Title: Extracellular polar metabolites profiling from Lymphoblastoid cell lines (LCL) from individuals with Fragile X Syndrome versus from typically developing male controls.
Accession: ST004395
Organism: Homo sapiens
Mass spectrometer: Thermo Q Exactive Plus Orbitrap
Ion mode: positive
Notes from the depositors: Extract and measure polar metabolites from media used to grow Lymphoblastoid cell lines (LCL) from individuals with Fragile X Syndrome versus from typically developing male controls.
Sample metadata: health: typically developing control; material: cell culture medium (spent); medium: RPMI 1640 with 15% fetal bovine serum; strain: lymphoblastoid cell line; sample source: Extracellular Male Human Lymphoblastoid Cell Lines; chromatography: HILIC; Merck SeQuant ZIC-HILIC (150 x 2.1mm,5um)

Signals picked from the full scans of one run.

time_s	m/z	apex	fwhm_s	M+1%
234	274.054	6.6e4	12	-
234	503.319	5.2e4	100	-
234	138.128	4.9e4	20	-
234	180.113	4.8e4	56	-
234	164.070	4.3e4	22	-
234	142.097	4.1e4	83	-
234	188.110	4.0e4	45	-
234	86.084	3.7e4	30	-
234	184.133	3.4e4	10	-
236	286.103	7.7e4	17	-
236	132.056	5.3e4	110	-
236	124.040	5.1e4	39	-
236	388.341	4.8e4	117	-
236	213.160	4.7e4	25	-
236	834.237	4.2e4	26	-
236	315.327	4.2e4	13	-
236	206.081	4.1e4	13	-
236	189.113	4.0e4	7	-
236	240.142	3.7e4	10	-
236	448.362	3.0e4	17	-
237	229.154	1.3e5	30	-
237	277.199	9.9e4	14	-
237	242.113	9.5e4	29	-
237	305.085	6.8e4	22	-
237	141.983	6.3e4	43	-
237	245.149	6.1e4	27	-
237	234.134	5.9e4	55	-
237	536.165	4.8e4	10	-
237	133.134	4.5e4	16	-
237	121.076	4.4e4	52	-
237	174.149	4.3e4	72	-
237	182.092	4.1e4	13	-
237	160.984	4.0e4	36	-
237	429.278	4.0e4	9	-
237	177.077	3.9e4	14	-
237	160.075	3.7e4	16	-
237	369.428	3.4e4	13	-
238	142.086	2.9e5	19	-
238	169.069	1.6e5	17	-
238	284.107	5.4e4	13	-
238	169.108	3.7e4	9	-
238	140.143	3.3e4	20	-
240	198.076	9.9e4	27	-
240	122.060	8.4e4	19	-
240	399.127	8.0e4	20	-
240	206.117	7.8e4	29	-
240	167.081	7.6e4	42	-
240	145.076	5.4e4	17	-
240	358.233	4.9e4	88	-
240	166.050	4.4e4	23	-
240	113.082	4.0e4	14	-
240	187.108	3.0e4	9	-
241	70.066	4.1e5	6	-
241	377.145	3.5e5	22	19
241	334.142	6.3e4	9	-
241	130.065	5.5e4	81	-
241	240.102	4.7e4	13	-
241	218.138	4.0e4	13	-
243	283.103	3.6e5	19	-
243	162.055	1.7e5	14	-
243	129.066	4.4e4	49	-
244	312.130	2.7e5	20	17
246	209.128	6.5e4	26	-
246	109.101	3.3e4	12	-
247	102.092	4.4e5	53	-
247	525.473	7.1e4	124	-
247	177.066	5.7e4	12	-
247	112.018	4.7e4	10	-
247	214.180	4.2e4	33	-
247	169.097	3.4e4	12	-
249	180.088	1.9e5	20	-
249	85.029	7.2e4	25	-
249	198.017	5.3e4	52	-
249	147.055	4.5e4	33	-
249	150.091	4.3e4	9	-
249	165.102	4.1e4	19	-
249	268.176	3.3e4	10	-
250	70.066	3.9e5	12	8
250	184.060	7.7e4	22	-
250	83.086	5.0e4	103	-
250	263.081	4.6e4	23	-
250	195.113	3.9e4	23	-
251	190.107	3.9e5	33	-
251	140.070	1.4e5	32	-
251	338.105	8.3e4	23	-
251	104.037	6.0e4	130	-
251	210.076	5.6e4	16	-
251	214.099	5.2e4	19	-
251	178.035	4.4e4	25	-
251	133.076	3.9e4	22	-
251	183.088	3.8e4	12	-
253	76.357	6.3e4	23	-
253	71.050	4.7e4	101	-
253	141.077	4.5e4	33	-
253	126.077	4.4e4	19	-
253	203.183	3.1e4	7	-
254	273.059	2.2e5	16	-
254	289.033	7.7e4	17	-
254	154.123	4.1e4	29	-
254	906.257	4.1e4	16	-
256	296.135	3.7e5	14	15
256	227.102	2.6e5	24	-
256	158.081	2.3e5	25	-
256	98.060	9.9e4	23	-
256	357.087	9.1e4	35	-
256	179.093	8.3e4	189	-
256	239.981	8.1e4	12	-
256	272.160	8.1e4	17	-
256	257.149	7.9e4	33	-
256	156.042	5.5e4	17	-
256	285.200	5.2e4	52	-
256	106.086	5.0e4	98	-
256	212.212	4.5e4	20	-
256	163.133	3.8e4	16	-
257	268.103	1.9e5	16	-
257	208.133	1.0e5	127	-
257	230.138	8.4e4	14	-
257	194.081	7.9e4	32	-
257	138.043	5.9e4	9	-
257	186.185	5.8e4	98	-
257	161.096	4.0e4	19	-
259	180.065	2.4e5	19	-
259	335.084	7.6e4	19	-
259	151.086	7.5e4	50	-
259	298.948	7.2e4	12	-
259	233.067	6.4e4	9	-
259	417.376	5.9e4	123	-
259	562.027	5.2e4	10	-
259	133.101	3.4e4	25	-
260	70.066	4.2e5	13	-
260	197.128	3.0e5	22	-
260	192.985	7.4e4	14	-
260	247.129	5.2e4	23	-
260	117.960	5.0e4	113	-
260	176.143	4.6e4	32	-
260	154.134	4.4e4	14	-
262	257.113	4.2e5	17	10
262	289.100	3.9e5	20	19
262	291.116	3.7e5	34	-
262	143.154	2.6e5	33	-
262	136.087	2.3e5	104	-
262	306.127	6.6e4	19	-
262	178.108	6.0e4	23	-
262	134.096	5.9e4	27	-
262	137.071	5.9e4	117	-
262	170.100	5.1e4	10	-
262	420.331	4.2e4	10	-
263	267.173	2.3e5	49	-
263	213.138	2.3e5	44	-
263	258.108	1.7e5	20	-
263	403.425	9.3e4	55	-
263	102.066	5.6e4	30	-
263	169.097	5.4e4	10	-
263	157.076	5.1e4	9	-
263	358.233	4.1e4	20	-
264	228.086	3.3e5	24	-
264	198.112	5.4e4	46	-
264	111.044	4.6e4	16	-
264	182.092	4.5e4	10	-
264	240.142	4.4e4	22	-
266	305.124	3.3e5	21	-
266	669.203	2.4e5	17	39
266	402.125	1.6e5	26	-
266	134.027	6.0e4	16	-
266	398.083	4.7e4	26	-
266	101.116	4.5e4	24	-
266	503.318	3.8e4	6	-
267	391.072	4.7e5	26	25
267	324.091	6.7e4	26	-
267	201.196	4.9e4	23	-
269	162.112	1.1e5	19	-
269	220.132	1.1e5	24	-
269	178.097	6.9e4	17	-
269	168.113	6.5e4	88	-
269	574.224	6.2e4	11	-
269	121.076	5.3e4	10	-
270	90.055	3.6e5	11	-
270	174.112	6.8e4	17	-
270	71.050	5.6e4	10	-
270	113.029	5.4e4	11	-
270	245.149	4.7e4	13	-
270	205.133	4.5e4	9	-
272	126.066	4.6e5	23	-
272	88.278	1.7e5	26	-
272	728.209	1.6e5	20	-
272	250.051	1.4e5	74	-
272	247.144	1.2e5	30	-
272	309.144	7.6e4	9	-
272	140.037	6.2e4	30	-
272	173.165	5.4e4	59	-
272	116.034	5.2e4	9	-
272	103.087	4.7e4	7	-
273	709.196	3.0e5	36	38
273	353.097	3.0e5	24	-
273	550.196	2.4e5	10	33
273	398.174	2.3e5	20	-
273	705.224	1.7e5	19	42
273	221.115	1.4e5	14	-
273	347.082	1.3e5	24	-
273	353.151	1.3e5	16	-
273	142.032	8.4e4	17	-
273	156.102	8.3e4	30	-
273	399.249	7.7e4	19	-
273	246.114	7.2e4	11	-
273	74.080	4.7e4	17	-
273	367.178	4.2e4	7	-
274	290.153	2.2e5	16	-
274	164.067	1.2e5	34	-
274	267.077	8.1e4	19	-
274	215.102	8.0e4	30	-
274	409.174	7.6e4	11	-
274	329.092	6.5e4	16	-
274	157.097	5.9e4	53	-
276	727.206	4.1e5	20	-
276	91.054	2.4e5	20	-
276	134.117	1.9e5	21	-
276	220.106	1.8e5	20	-
276	152.057	1.5e5	17	-
276	177.102	1.3e5	29	-
276	749.187	1.2e5	27	-
276	91.052	1.2e5	36	-
276	419.195	8.1e4	10	-
276	165.102	5.9e4	13	-
276	187.086	5.7e4	13	-
276	220.042	5.1e4	19	-
276	188.128	4.9e4	14	-
277	174.058	4.7e5	26	-
277	261.105	4.0e5	34	-
277	220.069	1.5e5	21	-
277	115.072	1.3e5	9	-
277	325.121	1.2e5	34	-
277	176.070	1.2e5	21	-
277	280.119	8.5e4	23	-
277	167.081	7.9e4	7	-
277	761.143	6.4e4	11	-
277	130.065	5.8e4	13	-
279	128.071	3.2e5	31	-
279	217.064	2.3e5	19	-
279	156.077	2.1e5	14	-
279	212.103	1.6e5	27	-
279	253.130	1.6e5	21	-
279	151.097	1.3e5	69	-
279	273.123	1.2e5	23	-
279	597.203	1.0e5	17	-
279	275.138	9.9e4	34	-
279	127.050	6.3e4	11	-
280	222.079	2.9e5	24	-
280	184.060	2.0e5	21	-
280	252.089	1.1e5	17	-
280	467.194	1.1e5	27	-
280	189.069	1.1e5	24	-
280	171.080	9.0e4	6	-
280	353.328	4.9e4	17	-
281	279.116	3.9e5	40	-
281	114.057	3.6e5	17	-
281	311.145	2.5e5	16	-
281	152.082	2.0e5	39	-
281	312.125	9.8e4	19	-
281	450.062	9.1e4	21	-
281	198.068	6.6e4	7	-
283	422.185	4.8e5	14	21
283	114.054	3.3e5	13	-
283	114.105	2.8e5	16	-
283	125.082	2.8e5	103	-
283	146.117	2.4e5	26	-
283	175.086	1.6e5	47	-
283	229.133	1.4e5	36	-
283	488.156	9.8e4	11	-
283	176.092	8.5e4	19	-
283	97.056	6.3e4	27	-
284	358.153	2.0e5	14	-
284	206.102	4.9e4	7	-
286	397.079	2.7e5	76	-
287	215.139	4.9e5	16	-
287	155.092	2.7e5	23	-
287	335.174	2.5e5	21	-
287	228.122	2.2e5	16	-
287	126.055	1.2e5	31	-
287	368.424	1.1e5	34	-
287	110.060	1.0e5	90	-
287	127.098	9.3e4	19	-
287	598.347	9.2e4	10	-
287	690.213	7.1e4	14	-
287	800.271	6.4e4	13	-
289	226.082	4.7e5	14	-
289	114.079	3.8e5	13	-
289	81.045	3.2e5	31	-
289	249.106	1.8e5	10	-
289	102.066	1.0e5	54	-
289	109.101	7.1e4	19	-
290	339.140	3.1e5	14	-
290	85.029	1.9e5	7	-
290	272.258	7.4e4	51	-
291	120.076	2.3e5	7	-
291	152.022	2.0e5	21	-
291	185.165	1.1e5	27	-
291	114.128	1.0e5	31	-
291	76.357	8.4e4	43	-
291	200.201	6.7e4	44	-
293	325.153	2.0e5	17	-
293	121.078	1.8e5	7	-
293	220.143	1.1e5	16	-
293	154.086	9.4e4	20	-
293	184.206	7.3e4	41	-
293	326.377	7.0e4	47	-
293	151.086	6.7e4	30	-
294	120.076	3.7e5	4	-
294	120.087	1.7e5	9	-
294	119.073	1.5e5	9	-
294	190.126	9.2e4	67	-
294	306.054	8.8e4	11	-
294	709.513	7.7e4	47	-
294	162.091	7.0e4	16	-
294	117.960	6.9e4	33	-
294	277.100	6.6e4	7	-
294	150.128	5.0e4	29	-
296	298.114	3.4e5	21	-
296	304.058	2.6e5	16	-
296	192.102	2.0e5	23	-
296	170.092	1.7e5	19	-
296	124.112	1.1e5	53	-
296	381.110	9.1e4	31	-
296	75.056	8.8e4	37	-
296	140.107	7.3e4	29	-
296	172.112	6.6e4	14	-
296	283.139	6.0e4	9	-
296	106.053	4.8e4	27	-
297	387.084	2.8e5	11	24
297	167.083	2.3e5	13	-
297	409.066	2.0e5	11	-
297	180.138	2.0e5	62	-
297	207.112	1.7e5	13	-
297	188.068	1.6e5	9	-
297	219.032	1.3e5	13	-
297	112.076	1.2e5	96	-
297	263.032	1.2e5	19	-
297	93.070	1.2e5	13	-
297	105.070	1.1e5	13	-
297	121.065	1.1e5	11	-
297	102.047	1.1e5	13	-
297	180.099	9.6e4	21	-
297	219.042	9.0e4	11	-
297	237.086	7.8e4	24	-
297	663.451	7.0e4	41	-
297	155.081	7.0e4	16	-
299	276.143	3.9e5	17	-
299	121.078	1.9e5	7	-
299	328.138	1.8e5	33	-
299	444.125	1.6e5	27	-
299	238.070	1.5e5	20	-
299	166.097	1.4e5	19	-
299	397.110	1.3e5	11	-
299	248.064	1.3e5	11	-
299	183.078	1.1e5	34	-
299	188.092	1.0e5	39	-
299	320.096	9.9e4	10	-
299	217.027	9.9e4	14	-
299	148.075	9.5e4	14	-
299	350.120	8.5e4	10	-
299	166.063	7.5e4	9	-
299	411.061	7.4e4	9	-
299	228.232	7.3e4	47	-
299	178.016	7.1e4	9	-
299	130.061	6.9e4	17	-
299	145.097	6.8e4	33	-
299	684.201	6.8e4	44	-
299	220.133	6.0e4	44	-
299	245.149	6.0e4	11	-
300	316.136	3.4e5	13	14
300	214.071	1.9e5	19	-
300	426.168	1.0e5	14	-
300	96.045	8.8e4	41	-
300	269.074	7.1e4	11	-
300	160.983	4.7e4	24	-
300	132.065	4.6e4	10	-
301	250.050	3.5e5	16	-
301	244.097	2.3e5	16	-
301	158.112	1.8e5	11	-
301	74.072	1.7e5	17	-
301	144.065	1.4e5	30	-
301	359.326	1.2e5	21	-
301	175.090	8.1e4	14	-
301	163.133	7.3e4	9	-
301	185.092	7.0e4	17	-
301	342.319	6.7e4	27	-
301	358.233	5.3e4	23	-
301	152.107	4.9e4	23	-
303	196.073	2.0e5	17	-
303	170.117	7.0e4	19	-
303	113.103	6.6e4	23	-
303	165.138	6.3e4	23	-
303	255.111	6.0e4	10	-
303	218.102	5.8e4	13	-
303	250.043	5.2e4	13	-
303	150.091	5.1e4	16	-
303	153.066	3.7e4	14	-
304	168.069	4.1e5	27	8
304	302.123	3.5e5	13	-
304	139.098	3.3e5	14	-
304	242.113	1.6e5	19	-
